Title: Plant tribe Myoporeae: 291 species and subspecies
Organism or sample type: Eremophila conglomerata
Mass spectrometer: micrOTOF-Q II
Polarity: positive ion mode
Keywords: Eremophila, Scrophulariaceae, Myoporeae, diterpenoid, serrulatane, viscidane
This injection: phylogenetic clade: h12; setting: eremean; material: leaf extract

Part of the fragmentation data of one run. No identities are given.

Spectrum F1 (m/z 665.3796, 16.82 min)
137.061[19], 177.126[7], 205.160[10], 217.155[9], 243.136[22], 283.206[6], 297.184[22], 298.185[8], 315.194[100], 316.196[27], 317.208[9], 333.200[45], 333.337[8], 334.206[7]

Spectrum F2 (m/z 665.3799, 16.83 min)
137.057[19], 203.176[9], 205.162[5], 217.156[8], 243.134[11], 279.176[5], 297.185[25], 299.198[8], 313.186[4], 315.194[100], 316.192[19], 317.199[8], 333.202[45], 334.204[9]

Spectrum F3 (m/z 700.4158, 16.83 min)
137.063[10], 273.177[8], 297.180[20], 298.188[8], 299.193[12], 315.200[97], 316.192[31], 317.213[8], 332.182[9], 333.204[100], 334.204[24], 335.222[23], 665.387[28], 666.419[11]

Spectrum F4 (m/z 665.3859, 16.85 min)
137.060[29], 159.112[6], 215.142[10], 217.156[18], 243.143[13], 244.127[6], 297.189[23], 298.189[9], 299.195[10], 315.195[100], 316.197[27], 317.210[9], 333.206[49], 334.218[9]

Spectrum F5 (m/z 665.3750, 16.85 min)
137.059[20], 175.145[5], 203.177[7], 205.152[5], 243.140[11], 283.213[7], 297.193[16], 299.202[8], 313.178[5], 315.193[100], 316.203[18], 331.189[5], 333.208[32], 334.207[11]

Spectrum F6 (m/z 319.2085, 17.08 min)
81.069[31], 119.086[39], 121.102[32], 133.101[22], 139.076[26], 145.100[27], 147.117[31], 159.116[59], 187.143[25], 189.162[100], 209.131[68], 223.146[68], 227.173[26], 265.191[36]

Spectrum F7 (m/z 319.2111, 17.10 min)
81.069[49], 95.084[24], 105.071[23], 109.101[20], 119.083[30], 121.101[46], 133.100[21], 139.076[26], 159.115[77], 189.162[100], 190.166[26], 209.133[73], 223.145[50], 227.176[22]

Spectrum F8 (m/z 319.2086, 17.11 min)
81.068[35], 95.084[24], 105.069[30], 119.084[31], 121.100[37], 133.098[24], 139.073[26], 145.101[24], 159.118[51], 189.162[100], 209.132[68], 223.148[39], 227.179[21], 265.195[20]

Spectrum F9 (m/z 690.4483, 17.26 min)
95.089[3], 189.171[4], 299.195[3], 354.242[100], 355.247[28], 356.253[4], 372.253[93], 372.381[3], 373.260[22], 374.257[6], 526.352[3], 672.468[3], 672.520[4]

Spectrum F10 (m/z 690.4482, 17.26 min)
143.092[2], 159.108[2], 189.160[3], 333.219[2], 335.292[2], 354.244[100], 355.243[25], 356.242[4], 372.252[76], 372.404[3], 373.255[21], 375.256[2], 673.472[3]

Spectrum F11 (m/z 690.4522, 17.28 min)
189.160[4], 189.196[4], 282.225[3], 299.196[3], 301.209[3], 354.242[100], 354.356[6], 355.244[28], 356.257[4], 366.662[2], 372.252[89], 373.253[19], 672.476[3], 690.460[25]

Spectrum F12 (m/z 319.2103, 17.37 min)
81.070[38], 93.071[25], 95.085[49], 105.071[26], 119.085[38], 121.103[45], 133.101[30], 135.119[26], 139.073[34], 145.102[38], 159.117[64], 189.162[100], 209.130[41], 223.146[33]

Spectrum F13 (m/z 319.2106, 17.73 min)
81.071[46], 95.086[27], 119.085[43], 121.100[44], 133.101[26], 139.072[31], 159.115[93], 189.164[100], 190.167[26], 209.133[80], 210.140[32], 223.148[65], 227.180[27], 265.190[28]

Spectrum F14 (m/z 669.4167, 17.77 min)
137.059[72], 177.126[20], 189.163[43], 205.157[19], 283.205[93], 297.184[52], 298.189[15], 299.199[31], 301.213[59], 315.196[100], 316.199[17], 317.211[24], 319.225[16], 333.200[42]

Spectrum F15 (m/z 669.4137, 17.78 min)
137.060[90], 189.163[39], 205.154[23], 283.204[99], 284.203[33], 297.186[50], 299.200[33], 301.213[73], 302.216[22], 315.195[100], 316.193[26], 317.209[31], 333.201[30], 633.416[20]

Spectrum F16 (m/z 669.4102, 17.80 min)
137.058[100], 177.126[22], 189.165[37], 205.159[20], 283.206[68], 284.210[19], 297.186[61], 299.202[20], 301.218[85], 315.197[93], 316.194[45], 317.211[28], 333.202[28], 334.209[15]

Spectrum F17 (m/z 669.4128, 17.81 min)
137.058[86], 177.127[19], 189.164[38], 265.189[19], 281.190[28], 283.202[96], 297.188[32], 299.198[28], 301.216[58], 315.194[100], 316.195[21], 317.215[33], 333.207[42], 633.422[21]

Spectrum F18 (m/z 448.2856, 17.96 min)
81.069[25], 95.085[29], 121.102[46], 137.060[29], 187.148[17], 189.163[49], 191.108[16], 191.178[29], 203.175[27], 255.206[32], 283.204[77], 284.212[16], 301.215[100], 302.218[35]

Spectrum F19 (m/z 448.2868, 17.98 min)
81.069[10], 95.086[14], 121.100[25], 137.060[19], 161.132[16], 187.151[10], 189.162[44], 190.166[10], 191.178[19], 203.179[19], 255.213[12], 283.205[53], 301.216[100], 302.220[20]

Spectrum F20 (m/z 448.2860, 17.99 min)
95.084[20], 121.101[53], 137.060[22], 161.128[25], 187.148[13], 189.163[54], 191.179[25], 203.176[29], 245.152[14], 255.208[24], 283.204[58], 284.209[16], 301.216[100], 302.223[30]

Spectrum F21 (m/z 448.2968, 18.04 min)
81.070[31], 121.101[39], 137.059[22], 147.117[13], 149.130[20], 161.134[13], 189.162[44], 191.178[16], 203.181[15], 227.177[13], 255.211[26], 283.207[43], 301.215[100], 302.218[30]

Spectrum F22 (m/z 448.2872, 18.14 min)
81.070[18], 95.085[22], 121.100[38], 137.059[30], 149.129[18], 161.131[16], 187.145[19], 189.163[59], 203.179[27], 255.202[22], 283.205[50], 284.208[20], 301.214[100], 302.218[28]

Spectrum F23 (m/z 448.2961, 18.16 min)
81.069[20], 95.084[15], 107.086[15], 121.100[48], 135.116[19], 137.060[39], 189.163[62], 191.180[24], 203.179[38], 255.210[23], 283.203[60], 284.211[17], 301.214[100], 302.217[26]

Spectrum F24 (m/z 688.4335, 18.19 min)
137.065[9], 138.083[6], 159.117[8], 299.198[6], 315.197[6], 351.247[7], 354.242[100], 355.241[28], 355.354[6], 372.253[87], 372.398[8], 373.257[21], 651.541[7], 670.434[12]

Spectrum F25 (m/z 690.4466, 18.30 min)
163.145[7], 273.184[6], 301.211[7], 331.187[7], 354.240[100], 355.247[23], 356.233[7], 357.213[7], 372.250[65], 372.358[6], 373.250[20], 374.257[6], 673.450[6], 690.450[29]

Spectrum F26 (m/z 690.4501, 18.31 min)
159.115[4], 231.245[4], 264.181[4], 283.221[3], 340.236[4], 354.241[100], 355.247[22], 356.244[5], 372.252[92], 373.255[28], 374.254[5], 672.456[7]

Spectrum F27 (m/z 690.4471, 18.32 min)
189.162[7], 299.240[3], 317.219[3], 331.186[3], 333.203[3], 354.241[100], 355.243[23], 356.235[4], 372.257[71], 373.259[29], 374.253[5], 519.338[3], 672.445[5], 673.468[5]

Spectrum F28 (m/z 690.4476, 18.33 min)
189.169[5], 315.230[2], 319.252[3], 333.180[3], 354.240[100], 355.244[20], 370.267[2], 372.253[63], 373.254[28], 374.257[3], 374.297[3], 672.456[7], 673.475[3], 673.579[3]

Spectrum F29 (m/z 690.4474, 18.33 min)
189.176[4], 307.225[2], 354.241[96], 355.244[26], 356.245[2], 356.302[2], 372.251[100], 373.252[19], 547.590[2], 672.462[8], 673.464[4]

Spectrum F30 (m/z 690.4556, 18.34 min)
137.064[3], 189.166[5], 246.149[2], 301.226[3], 317.212[2], 354.242[100], 355.249[24], 356.251[3], 372.254[60], 373.257[21], 375.272[2], 448.782[3], 672.462[8], 673.482[3]

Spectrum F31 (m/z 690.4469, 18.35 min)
109.064[2], 189.159[4], 221.185[2], 270.278[2], 317.211[3], 354.242[100], 355.241[34], 356.248[3], 372.253[77], 373.252[24], 374.248[4], 671.362[3], 672.454[5], 673.527[3]

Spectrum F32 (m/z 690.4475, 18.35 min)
189.158[5], 301.218[2], 354.241[100], 355.246[20], 356.247[3], 356.288[4], 372.252[70], 373.256[18], 374.251[5], 629.710[2], 672.484[6], 672.579[2], 673.450[3]

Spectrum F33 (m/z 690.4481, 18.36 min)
189.167[4], 299.202[2], 354.241[100], 355.248[14], 356.251[2], 372.251[60], 373.255[25], 374.271[3], 374.325[2], 522.761[3], 551.839[3], 672.451[6], 673.470[3], 674.569[3]

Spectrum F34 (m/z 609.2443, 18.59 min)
163.131[78], 239.175[100], 591.294[84]

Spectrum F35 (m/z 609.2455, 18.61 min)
189.167[100]

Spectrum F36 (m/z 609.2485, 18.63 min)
235.158[84], 283.260[96], 309.206[100], 591.261[91]

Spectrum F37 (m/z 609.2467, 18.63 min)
125.058[50], 253.199[56], 591.255[100]

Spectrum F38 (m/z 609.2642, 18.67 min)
430.196[3], 609.265[100]

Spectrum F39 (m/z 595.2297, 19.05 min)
584.855[100]

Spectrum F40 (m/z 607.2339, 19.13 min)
271.153[40], 339.208[41], 446.237[45], 491.292[44], 547.225[100], 548.226[71], 576.414[57], 579.255[75], 579.301[66], 580.280[78]

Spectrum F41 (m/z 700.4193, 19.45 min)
245.232[8], 253.193[8], 271.162[23], 281.218[7], 285.191[10], 287.156[22], 289.172[8], 289.215[10], 313.175[14], 331.190[100], 332.191[25], 333.193[9], 349.197[30], 700.427[11]

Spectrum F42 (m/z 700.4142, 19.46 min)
175.145[5], 271.168[12], 273.149[6], 285.181[10], 287.163[13], 291.196[5], 313.181[24], 317.208[9], 317.255[6], 331.191[100], 332.198[20], 333.189[9], 333.238[6], 349.210[11]

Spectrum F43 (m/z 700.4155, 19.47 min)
137.063[4], 271.169[8], 272.172[5], 285.181[11], 287.167[15], 289.179[7], 299.199[4], 313.178[18], 314.180[5], 317.208[9], 331.189[100], 332.191[20], 333.205[7], 349.198[10]

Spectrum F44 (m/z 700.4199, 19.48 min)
137.055[5], 189.159[4], 271.168[14], 273.163[7], 285.182[12], 287.165[16], 299.196[6], 313.183[17], 314.187[7], 317.212[7], 331.189[100], 332.193[25], 333.204[5], 349.201[15]

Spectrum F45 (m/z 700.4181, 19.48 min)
137.058[7], 271.174[11], 273.151[7], 285.185[9], 287.163[14], 289.180[6], 299.199[5], 313.182[13], 317.199[6], 318.209[4], 331.191[100], 332.191[24], 333.204[6], 349.205[9]

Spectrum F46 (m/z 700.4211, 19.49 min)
227.133[6], 271.168[10], 273.152[6], 285.190[12], 287.166[19], 289.183[5], 295.166[4], 299.195[6], 313.182[17], 331.191[100], 332.196[27], 333.200[5], 349.204[13], 700.428[10]

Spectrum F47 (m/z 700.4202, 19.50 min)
137.059[8], 271.166[11], 273.144[5], 281.184[6], 285.186[10], 287.166[13], 288.165[5], 299.198[4], 313.182[24], 314.185[6], 317.212[5], 331.189[100], 332.193[25], 349.198[11]

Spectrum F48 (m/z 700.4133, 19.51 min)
137.056[10], 271.171[10], 281.188[6], 285.184[9], 287.159[17], 289.172[6], 299.202[11], 313.174[23], 314.179[5], 317.204[10], 331.187[100], 332.194[19], 333.191[6], 349.201[13]

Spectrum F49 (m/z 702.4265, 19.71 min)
173.135[7], 255.126[7], 267.184[6], 271.165[9], 273.220[7], 287.171[9], 301.213[13], 313.179[20], 314.179[6], 331.190[100], 332.188[25], 349.208[12], 386.237[8], 415.305[6]

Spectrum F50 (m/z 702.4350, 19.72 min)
137.055[8], 189.163[7], 267.169[9], 271.169[8], 273.151[15], 285.188[24], 287.168[20], 288.173[8], 313.179[20], 331.191[100], 332.193[21], 333.189[8], 349.195[9], 702.444[9]

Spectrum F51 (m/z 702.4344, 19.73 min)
239.863[7], 271.166[11], 273.140[8], 273.187[7], 285.187[10], 287.168[32], 288.172[7], 301.210[10], 313.178[17], 331.189[100], 332.193[23], 333.193[10], 349.194[15], 384.123[7]

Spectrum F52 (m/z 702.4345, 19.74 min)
137.060[6], 271.161[11], 272.171[8], 283.204[6], 283.261[6], 285.177[11], 287.166[25], 301.223[8], 313.177[20], 329.806[6], 331.187[100], 332.190[27], 349.197[12], 349.240[9]

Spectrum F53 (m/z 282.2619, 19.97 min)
69.070[50], 71.083[22], 81.071[18], 83.085[100], 86.062[22], 95.083[36], 97.065[21], 97.099[43], 100.074[24], 111.079[17], 111.119[19], 114.089[25], 121.099[21], 135.117[17]

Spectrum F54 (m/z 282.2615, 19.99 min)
69.070[98], 71.085[24], 81.070[27], 83.085[100], 95.086[31], 97.065[22], 97.101[66], 100.076[34], 107.084[22], 109.100[22], 111.080[24], 111.117[23], 114.092[27], 135.115[32]

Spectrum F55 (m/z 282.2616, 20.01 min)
69.069[100], 71.085[33], 81.070[33], 83.085[87], 85.101[22], 93.068[32], 95.086[30], 97.067[24], 97.100[71], 100.074[27], 111.079[26], 114.091[26], 121.100[32], 135.116[20]

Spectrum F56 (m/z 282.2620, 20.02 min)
69.069[93], 71.084[32], 81.071[43], 83.085[100], 86.059[28], 93.069[29], 95.085[41], 97.064[34], 97.101[65], 107.087[24], 111.079[24], 114.092[30], 121.099[23], 135.117[23]

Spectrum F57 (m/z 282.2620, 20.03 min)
67.052[23], 69.070[100], 71.085[31], 81.070[42], 83.085[83], 86.059[21], 93.069[28], 95.086[37], 97.064[34], 97.101[66], 100.075[48], 114.090[29], 121.102[23], 128.105[26]

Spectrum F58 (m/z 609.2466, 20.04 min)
219.200[26], 531.238[25], 589.506[24], 591.257[100], 592.268[45], 603.781[25], 607.254[35]

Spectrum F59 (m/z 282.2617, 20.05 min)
69.069[100], 71.084[30], 81.069[26], 83.085[81], 85.101[20], 93.071[18], 95.085[32], 97.065[20], 97.102[54], 100.075[30], 107.084[22], 111.115[22], 114.090[22], 121.099[21]

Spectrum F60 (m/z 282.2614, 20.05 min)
67.052[21], 69.070[85], 71.086[41], 81.070[21], 83.085[100], 95.086[42], 97.064[37], 97.101[74], 100.075[49], 111.079[24], 111.114[29], 114.093[24], 121.099[31], 135.115[29]

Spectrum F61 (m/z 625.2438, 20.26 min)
283.200[67], 521.266[62], 538.252[83], 538.316[91], 539.259[100], 565.243[87], 566.245[81], 566.309[62], 581.277[100]

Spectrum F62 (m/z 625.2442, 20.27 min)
190.928[39], 325.186[35], 335.280[36], 433.309[35], 494.327[36], 533.055[37], 538.256[89], 565.243[89], 566.231[65], 581.264[42], 582.241[32], 607.249[100], 608.272[43], 609.263[33]

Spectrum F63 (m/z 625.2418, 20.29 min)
213.222[21], 465.234[23], 521.227[20], 538.254[100], 539.255[35], 551.285[22], 565.228[79], 566.238[62], 581.273[24], 607.249[38], 608.292[23]

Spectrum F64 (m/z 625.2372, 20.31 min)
297.198[28], 494.286[29], 520.325[27], 538.249[77], 538.307[100], 539.253[60], 565.226[71], 566.251[66], 581.275[51], 607.253[51], 608.252[53], 609.293[30], 610.383[26]

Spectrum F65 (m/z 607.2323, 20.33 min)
189.168[100], 547.224[75]

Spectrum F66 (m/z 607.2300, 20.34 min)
191.141[45], 547.236[100]

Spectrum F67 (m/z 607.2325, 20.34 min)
299.205[100], 345.786[88], 547.247[98]

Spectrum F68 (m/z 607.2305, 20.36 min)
255.208[35], 297.211[31], 547.232[100], 548.239[44], 550.225[37]

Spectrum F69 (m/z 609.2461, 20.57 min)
353.300[34], 591.252[100], 592.252[38], 607.264[43]

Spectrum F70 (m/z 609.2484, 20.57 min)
271.153[16], 433.224[20], 531.231[22], 591.266[100], 591.362[31], 592.275[31], 607.271[24]

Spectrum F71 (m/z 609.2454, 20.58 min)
234.186[11], 531.238[16], 559.230[11], 577.277[14], 591.246[100], 592.263[29], 593.267[12]

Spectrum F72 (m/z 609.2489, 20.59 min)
169.137[10], 281.231[11], 331.179[10], 531.243[12], 532.213[9], 559.269[22], 559.558[10], 560.222[11], 591.255[100], 592.262[44]

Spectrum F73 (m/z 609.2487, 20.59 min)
228.203[7], 273.241[11], 512.034[8], 515.284[8], 531.245[10], 532.242[16], 550.250[9], 559.235[15], 577.226[10], 591.253[100], 592.251[40]

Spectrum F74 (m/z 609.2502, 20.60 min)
111.079[5], 521.240[7], 531.232[12], 532.253[8], 549.264[6], 550.251[6], 559.184[10], 559.235[12], 560.241[5], 577.218[5], 591.253[100], 592.263[34], 593.269[9], 607.253[5]

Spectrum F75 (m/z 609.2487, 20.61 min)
485.242[5], 503.232[5], 531.243[16], 532.230[9], 549.248[6], 559.229[11], 560.234[8], 591.252[100], 592.254[28], 592.336[12], 593.251[7]

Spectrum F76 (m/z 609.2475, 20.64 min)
531.247[7], 550.242[5], 559.239[8], 591.257[100], 592.263[30], 593.270[5]

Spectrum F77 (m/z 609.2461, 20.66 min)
531.233[18], 550.257[7], 559.229[9], 591.259[100], 592.264[34], 593.312[6]

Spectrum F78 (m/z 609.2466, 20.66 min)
531.230[12], 550.258[4], 559.220[9], 560.239[5], 577.220[4], 591.254[100], 592.258[35], 593.257[7]

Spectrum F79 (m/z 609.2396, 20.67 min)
531.233[16], 559.232[9], 560.222[7], 577.243[6], 591.262[100], 592.261[41]

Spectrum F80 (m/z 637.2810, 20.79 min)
254.191[7], 257.223[7], 393.073[17], 525.191[8], 526.171[8], 581.239[100], 582.233[67], 582.361[12], 583.240[11], 617.413[9]

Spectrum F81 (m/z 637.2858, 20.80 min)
189.163[7], 209.128[11], 285.207[6], 317.241[7], 393.111[10], 393.242[7], 525.160[23], 525.240[10], 581.240[100], 582.252[28]

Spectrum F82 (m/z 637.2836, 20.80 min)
238.142[6], 281.183[7], 331.165[5], 393.088[17], 525.169[12], 526.205[7], 581.238[100], 582.243[25], 583.268[9]

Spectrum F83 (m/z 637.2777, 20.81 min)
135.110[6], 189.161[5], 283.196[5], 287.209[6], 288.893[5], 393.084[11], 525.182[11], 526.165[5], 581.245[100], 582.245[33], 583.286[5]

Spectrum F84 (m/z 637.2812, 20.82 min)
213.156[7], 213.191[6], 283.199[7], 320.171[7], 337.029[8], 393.087[14], 393.130[6], 525.178[13], 526.206[7], 581.246[100], 582.240[35], 583.233[13]

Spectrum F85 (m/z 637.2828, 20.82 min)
281.197[9], 299.209[6], 319.224[7], 337.011[7], 393.092[7], 393.188[7], 523.850[6], 581.244[100], 581.388[8], 581.556[7], 582.240[44], 583.255[8], 598.574[6]

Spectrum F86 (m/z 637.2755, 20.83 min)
187.143[5], 189.164[5], 225.198[4], 284.232[5], 299.198[6], 393.164[5], 525.189[9], 581.235[100], 582.243[26], 582.383[6], 583.271[5]

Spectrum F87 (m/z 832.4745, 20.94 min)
196.060[100], 197.066[8], 301.203[3], 514.278[21], 514.437[7], 515.284[11]

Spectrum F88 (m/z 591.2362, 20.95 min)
159.110[100], 201.216[64]

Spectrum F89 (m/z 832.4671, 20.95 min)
196.059[100], 196.188[4], 197.063[13], 197.110[3], 301.253[3], 512.260[4], 514.275[17], 515.274[9], 571.456[4], 573.461[4], 699.657[4]

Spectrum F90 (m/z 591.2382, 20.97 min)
165.086[100], 297.202[98]

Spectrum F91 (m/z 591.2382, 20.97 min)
83.051[64], 532.249[100]
